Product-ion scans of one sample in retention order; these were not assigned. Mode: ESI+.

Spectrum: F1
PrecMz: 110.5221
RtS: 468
mzs: [56.9654, 69.0453, 72.9377, 77.9992, 87.0044, 88.0046, 90.9481, 96.0096, 97.0098, 99.0137]
intensities: [3, 9, 7, 14, 100, 46, 6, 12, 28, 7]

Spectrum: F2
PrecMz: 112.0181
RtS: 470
mzs: [70.0657, 77.0133, 86.0183, 89.0023, 97.0097, 98.0075, 112.0183]
intensities: [3, 5, 3, 100, 4, 60, 27]

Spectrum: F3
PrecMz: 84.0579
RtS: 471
mzs: [56.0502, 67.0546, 71.8938, 84.0560]
intensities: [49, 3, 6, 100]

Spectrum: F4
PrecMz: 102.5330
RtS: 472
mzs: [56.9655, 70.0131, 79.0182, 88.0237]
intensities: [100, 12, 38, 17]

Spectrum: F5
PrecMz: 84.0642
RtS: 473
mzs: [56.0502, 63.9745]
intensities: [100, 7]

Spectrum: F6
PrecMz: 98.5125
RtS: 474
mzs: [56.9655, 57.0454, 67.0347, 70.0657]
intensities: [100, 49, 7, 16]

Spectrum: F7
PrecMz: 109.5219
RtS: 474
mzs: [69.0453, 72.9375, 77.9992, 86.0067, 87.0044, 90.9478, 96.0096, 98.0138]
intensities: [6, 4, 13, 4, 100, 4, 13, 8]

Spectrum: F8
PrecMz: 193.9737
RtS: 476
mzs: [58.0658, 107.0492, 135.0439]
intensities: [28, 20, 100]

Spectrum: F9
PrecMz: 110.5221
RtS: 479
mzs: [69.0452, 70.0407, 70.0448, 70.0656, 72.9375, 77.9991, 87.0044, 88.0045, 90.9480, 93.0449, 96.0097, 97.0098, 99.0138]
intensities: [10, 3, 6, 4, 7, 9, 100, 72, 4, 4, 14, 41, 8]

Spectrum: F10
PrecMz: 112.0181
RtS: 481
mzs: [70.0657, 79.9971, 88.0048, 89.0023, 98.0075, 101.0110, 112.0180]
intensities: [3, 3, 3, 100, 52, 4, 29]

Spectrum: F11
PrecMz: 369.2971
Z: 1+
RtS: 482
mzs: [127.9063, 151.9992, 155.0305, 158.2030, 219.1736, 220.1780, 252.0283, 335.1533, 348.6952, 355.6707, 369.2968]
intensities: [1, 1, 1, 1, 2, 4, 1, 2, 15, 1, 100]

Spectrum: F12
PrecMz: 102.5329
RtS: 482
mzs: [56.9655, 70.0132, 79.0183, 88.0235]
intensities: [100, 11, 36, 15]

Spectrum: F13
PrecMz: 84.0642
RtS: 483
mzs: [56.0502, 67.0544]
intensities: [100, 7]

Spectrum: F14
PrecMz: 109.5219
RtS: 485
mzs: [69.0453, 72.9377, 77.9992, 86.0066, 87.0044, 93.0451, 96.0095, 98.0138]
intensities: [9, 5, 17, 5, 100, 4, 12, 8]

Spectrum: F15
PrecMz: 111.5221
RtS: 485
mzs: [53.0064, 56.9655, 68.0503, 70.0658, 78.9997, 88.0046, 89.0023, 97.0099, 98.0073]
intensities: [4, 5, 4, 4, 4, 100, 57, 56, 30]

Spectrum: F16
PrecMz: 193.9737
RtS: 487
mzs: [58.0658, 107.0493, 135.0439]
intensities: [29, 18, 100]

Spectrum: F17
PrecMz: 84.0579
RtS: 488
mzs: [56.0502, 58.0315, 69.0866, 84.0559]
intensities: [45, 3, 3, 100]

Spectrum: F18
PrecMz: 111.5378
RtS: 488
mzs: [53.9424, 59.9834, 70.0656, 79.9972, 88.0046, 89.0022, 97.0098, 97.9431, 98.0075, 100.0113]
intensities: [5, 4, 8, 5, 100, 68, 63, 5, 44, 5]

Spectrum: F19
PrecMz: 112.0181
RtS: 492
mzs: [79.9970, 89.0022, 98.0075, 101.0112, 107.0125, 112.0179]
intensities: [3, 100, 61, 4, 6, 32]

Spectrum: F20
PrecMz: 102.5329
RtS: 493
mzs: [56.9655, 70.0133, 79.0183, 88.0235]
intensities: [100, 8, 35, 21]

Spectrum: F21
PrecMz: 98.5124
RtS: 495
mzs: [56.9654, 57.0454, 70.0657]
intensities: [89, 100, 31]

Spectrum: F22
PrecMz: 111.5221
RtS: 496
mzs: [70.0657, 88.0046, 89.0022, 97.0099, 98.0076, 100.0115, 106.0151]
intensities: [13, 100, 56, 72, 32, 4, 3]

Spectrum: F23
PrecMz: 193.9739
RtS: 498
mzs: [58.0658, 107.0493, 135.0440, 176.0701]
intensities: [27, 19, 100, 4]

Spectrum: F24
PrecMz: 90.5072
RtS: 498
mzs: [55.9963, 72.0813, 72.6091, 82.7239]
intensities: [5, 100, 5, 5]

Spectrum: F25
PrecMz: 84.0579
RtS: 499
mzs: [56.0501, 84.0560]
intensities: [45, 100]

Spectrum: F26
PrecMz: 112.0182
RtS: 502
mzs: [79.9971, 88.0047, 89.0022, 97.0098, 98.0076, 101.0115, 112.0179]
intensities: [6, 7, 100, 6, 62, 6, 32]

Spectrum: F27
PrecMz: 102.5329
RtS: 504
mzs: [56.9655, 59.0610, 60.0451, 70.0134, 79.0183, 88.0237]
intensities: [100, 3, 4, 10, 36, 21]

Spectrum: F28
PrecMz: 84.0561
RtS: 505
mzs: [56.0502, 84.0560]
intensities: [71, 100]

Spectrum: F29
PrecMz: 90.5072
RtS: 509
mzs: [51.5102, 68.3431, 70.0655, 72.0814]
intensities: [5, 4, 8, 100]

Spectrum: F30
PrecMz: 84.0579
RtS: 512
mzs: [56.0502, 57.0536, 70.0135, 84.0560]
intensities: [46, 11, 3, 100]

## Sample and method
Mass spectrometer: Q Exactive Plus
Method: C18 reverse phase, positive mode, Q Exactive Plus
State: TN
Material: backyard soil
Setting: city: Knoxville
Extract: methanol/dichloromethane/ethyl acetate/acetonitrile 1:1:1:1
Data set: Universtiy of Oklahoma USA soils 2019
